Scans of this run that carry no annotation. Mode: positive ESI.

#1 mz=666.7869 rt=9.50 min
ion 191.0724: 168
ion 203.0665: 323
ion 214.1485: 180
ion 217.1007: 236
ion 223.1417: 161
ion 232.8074: 186
ion 278.1748: 168
ion 302.2017: 211
ion 313.1817: 161
ion 329.0726: 168
ion 349.2592: 186
ion 365.7498: 317
ion 387.2284: 161
ion 389.2491: 230
ion 401.7552: 180
ion 458.7384: 205
ion 663.4729: 273
ion 664.4390: 242
ion 664.6100: 180
ion 664.7570: 161
ion 666.7870: 1000

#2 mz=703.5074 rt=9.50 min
ion 115.0768: 78
ion 123.0353: 65
ion 173.0789: 65
ion 217.1628: 75
ion 250.1080: 88
ion 333.2141: 117
ion 339.1207: 72
ion 368.9850: 88
ion 393.2820: 121
ion 393.8098: 88
ion 402.2219: 107
ion 425.3364: 75
ion 495.0342: 111
ion 576.3968: 68
ion 602.4283: 72
ion 648.4570: 75
ion 700.4808: 85
ion 700.7679: 91
ion 700.8171: 88
ion 700.9825: 72
ion 701.8383: 134
ion 703.5162: 1000

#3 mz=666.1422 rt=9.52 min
ion 107.9672: 695
ion 115.0769: 778
ion 185.1116: 944
ion 187.1254: 805
ion 190.8980: 805
ion 242.2500: 778
ion 247.8258: 944
ion 257.8297: 861
ion 266.8408: 722
ion 284.8053: 916
ion 304.3753: 667
ion 492.6731: 722
ion 516.8484: 667
ion 530.4382: 805
ion 551.3304: 667
ion 554.3719: 722
ion 623.8467: 889
ion 658.4213: 1000
ion 660.2184: 861
ion 662.3598: 750
ion 662.9505: 889
ion 664.4550: 778

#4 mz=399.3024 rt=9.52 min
ion 119.9432: 660
ion 173.0858: 830
ion 175.1321: 453
ion 223.0942: 453
ion 230.9367: 566
ion 233.0430: 490
ion 237.0918: 434
ion 251.0907: 415
ion 256.9905: 453
ion 267.1161: 811
ion 271.1165: 603
ion 272.1533: 698
ion 275.0694: 528
ion 307.9326: 717
ion 311.2987: 471
ion 324.3286: 434
ion 367.9944: 1000
ion 369.1936: 471
ion 382.2558: 358
ion 397.1745: 358
ion 397.2874: 962
ion 397.3830: 358

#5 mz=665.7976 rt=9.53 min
ion 81.0320: 489
ion 87.0354: 533
ion 173.0728: 511
ion 204.1534: 578
ion 239.2372: 578
ion 247.8242: 578
ion 273.1866: 511
ion 343.0868: 556
ion 367.3514: 511
ion 389.2512: 600
ion 431.2974: 489
ion 453.0640: 600
ion 495.2620: 645
ion 498.9583: 489
ion 586.2621: 711
ion 588.8965: 666
ion 607.3748: 600
ion 643.8791: 711
ion 657.4058: 556
ion 662.7739: 800
ion 663.0109: 578
ion 663.4781: 1000

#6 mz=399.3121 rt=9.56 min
ion 74.9360: 55
ion 115.9604: 48
ion 139.0362: 52
ion 150.9544: 82
ion 163.1027: 58
ion 190.8987: 52
ion 246.9247: 97
ion 253.1059: 91
ion 287.9289: 61
ion 322.8848: 67
ion 331.1783: 70
ion 366.1289: 73
ion 367.1830: 55
ion 369.9994: 55
ion 378.0145: 58
ion 382.1483: 48
ion 382.4011: 73
ion 397.3112: 52
ion 397.4384: 48
ion 399.3075: 1000

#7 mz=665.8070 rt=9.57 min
ion 169.0060: 353
ion 176.1418: 515
ion 183.1149: 382
ion 186.1165: 1000
ion 200.0821: 471
ion 216.9699: 456
ion 229.1507: 574
ion 263.1813: 353
ion 286.0379: 441
ion 287.1939: 441
ion 323.2069: 368
ion 327.0414: 397
ion 335.1194: 368
ion 361.1314: 353
ion 383.1381: 382
ion 383.2690: 427
ion 465.2794: 353
ion 505.3328: 368
ion 625.1891: 397
ion 644.2872: 338

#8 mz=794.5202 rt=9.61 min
ion 157.1027: 89
ion 175.1352: 132
ion 190.9043: 169
ion 204.1532: 103
ion 231.1014: 103
ion 307.2601: 136
ion 336.7253: 136
ion 358.8055: 93
ion 383.2562: 103
ion 423.1235: 93
ion 484.3347: 99
ion 553.2261: 122
ion 640.9504: 122
ion 670.5027: 89
ion 736.1961: 93
ion 750.6078: 96
ion 789.8298: 122
ion 790.5748: 139
ion 791.8006: 103
ion 792.0267: 103
ion 792.5527: 122
ion 794.5250: 1000

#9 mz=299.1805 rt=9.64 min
ion 108.9867: 72
ion 114.9568: 96
ion 160.0769: 90
ion 183.1356: 93
ion 213.0650: 87
ion 241.0783: 57
ion 251.9619: 84
ion 253.1766: 167
ion 297.1692: 60
ion 299.1810: 1000

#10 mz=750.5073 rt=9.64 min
ion 179.0756: 700
ion 215.1404: 433
ion 307.1951: 483
ion 307.9543: 600
ion 309.2835: 633
ion 315.8715: 533
ion 331.2268: 500
ion 333.2207: 633
ion 337.2331: 700
ion 410.2715: 466
ion 524.7977: 633
ion 571.6429: 583
ion 641.9429: 600
ion 670.4410: 483
ion 693.4688: 483
ion 704.0142: 500
ion 746.5190: 567
ion 746.8043: 733
ion 747.5540: 617
ion 748.5325: 917
ion 748.8370: 700
ion 749.0055: 1000

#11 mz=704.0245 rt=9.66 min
ion 101.0990: 102
ion 115.0739: 104
ion 117.0923: 180
ion 190.8983: 82
ion 203.0526: 110
ion 242.2436: 72
ion 307.2593: 132
ion 335.2692: 98
ion 344.9000: 66
ion 359.9065: 60
ion 371.0521: 64
ion 381.1779: 68
ion 604.5342: 84
ion 616.3972: 86
ion 643.3679: 60
ion 644.9554: 60
ion 659.3460: 68
ion 674.4504: 62
ion 700.7891: 74
ion 701.4908: 62
ion 701.7794: 114
ion 704.0169: 1000

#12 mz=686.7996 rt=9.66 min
ion 77.0574: 88
ion 96.9254: 92
ion 149.0683: 77
ion 207.1019: 148
ion 223.0942: 99
ion 237.0655: 123
ion 250.1466: 130
ion 267.1821: 102
ion 289.1622: 77
ion 292.6842: 158
ion 330.1781: 84
ion 351.2021: 81
ion 399.2095: 106
ion 561.3677: 81
ion 597.1895: 81
ion 628.7418: 123
ion 668.1252: 137
ion 679.0251: 81
ion 684.1551: 102
ion 684.4639: 419
ion 684.7195: 92
ion 686.7989: 1000

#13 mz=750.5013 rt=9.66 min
ion 137.0913: 82
ion 175.0370: 88
ion 264.1634: 129
ion 265.1134: 91
ion 268.1080: 104
ion 281.1382: 80
ion 332.1540: 91
ion 344.9233: 146
ion 423.1980: 85
ion 471.3868: 93
ion 493.3047: 107
ion 513.0117: 80
ion 612.4757: 99
ion 643.3375: 88
ion 670.9521: 82
ion 684.4690: 80
ion 726.1797: 85
ion 746.9014: 82
ion 747.5115: 261
ion 748.5157: 118
ion 748.8254: 107
ion 750.5056: 1000

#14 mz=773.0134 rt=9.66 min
ion 99.0806: 227
ion 117.0879: 97
ion 133.1018: 101
ion 157.1080: 105
ion 187.1772: 109
ion 273.1872: 118
ion 280.8570: 130
ion 311.2889: 97
ion 492.6583: 118
ion 509.0399: 139
ion 563.3011: 155
ion 630.4448: 105
ion 642.1072: 160
ion 703.5112: 109
ion 721.8500: 143
ion 740.5052: 134
ion 769.0737: 130
ion 769.5360: 231
ion 770.3749: 101
ion 770.5083: 160
ion 771.0530: 164
ion 773.0134: 1000

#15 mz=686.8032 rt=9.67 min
ion 166.1034: 87
ion 174.0808: 95
ion 190.0979: 71
ion 215.1375: 108
ion 227.8123: 103
ion 237.0870: 90
ion 275.1885: 87
ion 291.2117: 87
ion 350.1977: 77
ion 466.9914: 95
ion 467.3319: 82
ion 494.3049: 77
ion 523.8615: 77
ion 569.6664: 74
ion 570.8723: 79
ion 679.8249: 82
ion 683.4934: 95
ion 683.9673: 71
ion 684.4595: 473
ion 684.5208: 77
ion 684.9552: 127
ion 686.8061: 1000

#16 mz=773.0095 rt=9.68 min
ion 107.0808: 103
ion 108.0785: 111
ion 133.0910: 118
ion 135.0012: 114
ion 162.0251: 95
ion 184.0708: 99
ion 295.1743: 111
ion 296.8581: 130
ion 315.9973: 202
ion 317.1951: 103
ion 359.1711: 99
ion 554.3661: 107
ion 625.7505: 114
ion 693.4872: 99
ion 719.9566: 137
ion 738.4780: 107
ion 769.0521: 107
ion 769.5555: 134
ion 770.1935: 210
ion 770.5331: 141
ion 771.0168: 187
ion 773.0145: 1000

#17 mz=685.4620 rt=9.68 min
ion 83.0801: 397
ion 108.0862: 569
ion 215.0877: 397
ion 259.0764: 397
ion 311.2724: 483
ion 331.2129: 414
ion 341.1522: 431
ion 347.1996: 362
ion 362.2183: 655
ion 399.2303: 431
ion 458.6790: 448
ion 496.2987: 500
ion 583.8840: 707
ion 642.9213: 500
ion 667.4176: 586
ion 679.4706: 362
ion 681.8069: 397
ion 682.4724: 1000
ion 683.4770: 379
ion 683.9582: 776

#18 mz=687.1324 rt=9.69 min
ion 92.9486: 62
ion 118.0935: 80
ion 175.1317: 171
ion 181.9557: 64
ion 234.1768: 62
ion 258.1664: 78
ion 264.8476: 69
ion 271.1606: 82
ion 307.2532: 96
ion 345.2365: 67
ion 349.1826: 98
ion 369.1850: 76
ion 452.2875: 76
ion 457.7502: 69
ion 633.4385: 67
ion 671.2065: 71
ion 684.4647: 267
ion 684.9752: 287
ion 685.1009: 71
ion 685.1511: 84
ion 685.4513: 302
ion 687.1332: 1000

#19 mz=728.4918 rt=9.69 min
ion 173.0990: 97
ion 215.1637: 94
ion 222.8658: 81
ion 235.1525: 88
ion 393.1907: 84
ion 563.0677: 106
ion 663.0964: 103
ion 685.3724: 81
ion 685.4316: 109
ion 724.4977: 219
ion 724.7514: 197
ion 724.9973: 137
ion 725.0439: 141
ion 725.1831: 84
ion 725.4152: 81
ion 725.5396: 413
ion 725.8271: 159
ion 726.0272: 459
ion 726.5040: 275
ion 726.6442: 81
ion 726.8855: 97
ion 728.4863: 1000

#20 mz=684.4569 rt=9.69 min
ion 81.0661: 206
ion 213.1519: 206
ion 227.8105: 198
ion 233.1739: 341
ion 245.1630: 254
ion 265.1478: 238
ion 320.0863: 262
ion 322.2534: 198
ion 329.0378: 222
ion 331.2329: 206
ion 335.1562: 286
ion 349.1894: 190
ion 366.1048: 214
ion 456.0797: 302
ion 485.0306: 198
ion 485.2557: 230
ion 630.4752: 214
ion 634.4413: 278
ion 637.6736: 230
ion 680.7746: 246
ion 681.5773: 325
ion 684.4631: 1000

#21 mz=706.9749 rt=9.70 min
ion 108.0846: 42
ion 192.9099: 34
ion 195.1455: 34
ion 244.1723: 34
ion 309.2058: 39
ion 309.2768: 93
ion 311.2987: 35
ion 320.9340: 38
ion 438.7536: 56
ion 537.5824: 40
ion 624.3250: 43
ion 625.3766: 40
ion 639.8596: 36
ion 691.2038: 36
ion 703.4594: 112
ion 703.5190: 811
ion 703.8058: 63
ion 704.0206: 1000
ion 704.5148: 532
ion 705.0212: 201
ion 705.3859: 35
ion 706.9724: 302

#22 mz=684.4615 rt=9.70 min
ion 99.0789: 573
ion 101.0740: 453
ion 117.0937: 373
ion 139.0702: 333
ion 214.1337: 333
ion 288.0151: 373
ion 346.0009: 333
ion 373.1693: 400
ion 380.2363: 360
ion 423.0320: 373
ion 467.3155: 613
ion 479.1364: 400
ion 494.2451: 333
ion 503.9678: 333
ion 670.4649: 333
ion 680.5134: 320
ion 680.7276: 467
ion 681.2064: 440
ion 681.4351: 333
ion 682.0809: 613
ion 682.4825: 773
ion 684.4579: 1000

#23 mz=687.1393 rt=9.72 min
ion 173.0748: 31
ion 175.1181: 32
ion 186.1243: 35
ion 190.8984: 44
ion 221.0137: 35
ion 291.2164: 52
ion 308.8437: 35
ion 311.2972: 31
ion 395.3139: 30
ion 432.9750: 34
ion 465.2544: 31
ion 476.2254: 34
ion 485.1096: 32
ion 537.2829: 34
ion 550.3585: 36
ion 553.3718: 46
ion 680.1487: 30
ion 684.4657: 283
ion 684.9666: 257
ion 685.4348: 156
ion 685.5356: 54
ion 687.1340: 1000

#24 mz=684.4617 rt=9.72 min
ion 99.0746: 159
ion 148.1195: 146
ion 157.1205: 159
ion 158.9603: 189
ion 163.1084: 152
ion 186.1221: 195
ion 244.1824: 207
ion 281.1988: 195
ion 313.2154: 152
ion 344.2232: 183
ion 364.2464: 159
ion 380.9953: 159
ion 416.1471: 213
ion 643.9867: 152
ion 653.0828: 171
ion 657.4936: 165
ion 679.4692: 171
ion 680.9740: 159
ion 681.4636: 213
ion 681.7354: 213
ion 682.4687: 329
ion 684.4564: 1000

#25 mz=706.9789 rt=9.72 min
ion 83.0835: 46
ion 117.1007: 50
ion 190.9019: 107
ion 233.0257: 48
ion 286.1727: 46
ion 288.9147: 57
ion 313.1967: 63
ion 400.2782: 57
ion 410.2581: 72
ion 435.2770: 59
ion 462.7489: 61
ion 588.9763: 51
ion 643.7068: 69
ion 682.5518: 55
ion 688.1450: 61
ion 703.1660: 48
ion 703.5153: 1000
ion 703.7161: 67
ion 704.0209: 916
ion 704.5202: 470
ion 705.0245: 234
ion 706.9822: 375

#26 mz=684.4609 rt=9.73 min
ion 117.0907: 134
ion 175.1309: 210
ion 186.1256: 185
ion 244.1600: 219
ion 283.2691: 147
ion 306.9381: 130
ion 346.9841: 126
ion 351.2246: 126
ion 359.0151: 126
ion 455.3272: 126
ion 523.3802: 147
ion 621.5538: 139
ion 642.9301: 189
ion 661.4691: 139
ion 662.4484: 156
ion 662.7168: 160
ion 680.9699: 223
ion 681.4438: 252
ion 681.7722: 126
ion 681.9963: 122
ion 682.4808: 139
ion 684.4687: 1000

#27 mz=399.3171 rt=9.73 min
ion 126.9531: 727
ion 132.9459: 386
ion 156.9395: 477
ion 171.0641: 545
ion 173.0810: 1000
ion 179.0666: 477
ion 183.0608: 454
ion 185.9487: 681
ion 191.1733: 523
ion 205.0345: 568
ion 234.8882: 545
ion 237.0957: 500
ion 261.1266: 432
ion 271.9309: 432
ion 337.9741: 500
ion 339.1984: 568
ion 373.9531: 454
ion 378.1212: 409
ion 381.3108: 432
ion 396.0244: 386
ion 397.2690: 727
ion 397.3135: 523

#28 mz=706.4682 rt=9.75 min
ion 115.0908: 72
ion 117.0858: 42
ion 186.1148: 44
ion 230.9924: 39
ion 307.2645: 51
ion 368.2077: 53
ion 369.1733: 58
ion 463.2805: 44
ion 532.3443: 44
ion 561.3333: 40
ion 583.3984: 45
ion 648.3759: 53
ion 652.1764: 54
ion 675.4051: 40
ion 686.7880: 48
ion 698.8593: 47
ion 702.9501: 47
ion 703.3765: 40
ion 703.5137: 782
ion 703.6034: 48
ion 704.0212: 1000
ion 704.5219: 395

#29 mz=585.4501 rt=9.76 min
ion 80.9496: 69
ion 107.9683: 54
ion 137.0576: 60
ion 161.9701: 66
ion 179.0633: 72
ion 191.0697: 72
ion 205.0523: 63
ion 209.0850: 97
ion 246.8826: 69
ion 290.9665: 86
ion 310.3224: 106
ion 409.0748: 80
ion 419.2765: 86
ion 427.1850: 63
ion 463.1312: 57
ion 563.3660: 63
ion 563.5958: 63
ion 583.3152: 63
ion 583.3857: 66
ion 583.4262: 69
ion 583.8453: 103
ion 585.4512: 1000

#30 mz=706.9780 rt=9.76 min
ion 115.0709: 44
ion 205.0449: 44
ion 246.0945: 43
ion 309.2781: 72
ion 331.2172: 52
ion 351.7254: 78
ion 539.3367: 41
ion 541.9839: 43
ion 619.5012: 61
ion 633.4156: 52
ion 667.4285: 49
ion 686.8083: 55
ion 687.1276: 58
ion 703.5173: 974
ion 704.0146: 1000
ion 704.3694: 72
ion 704.5135: 349
ion 704.8250: 47
ion 704.9133: 52
ion 705.0279: 153
ion 705.4725: 162
ion 706.9755: 243
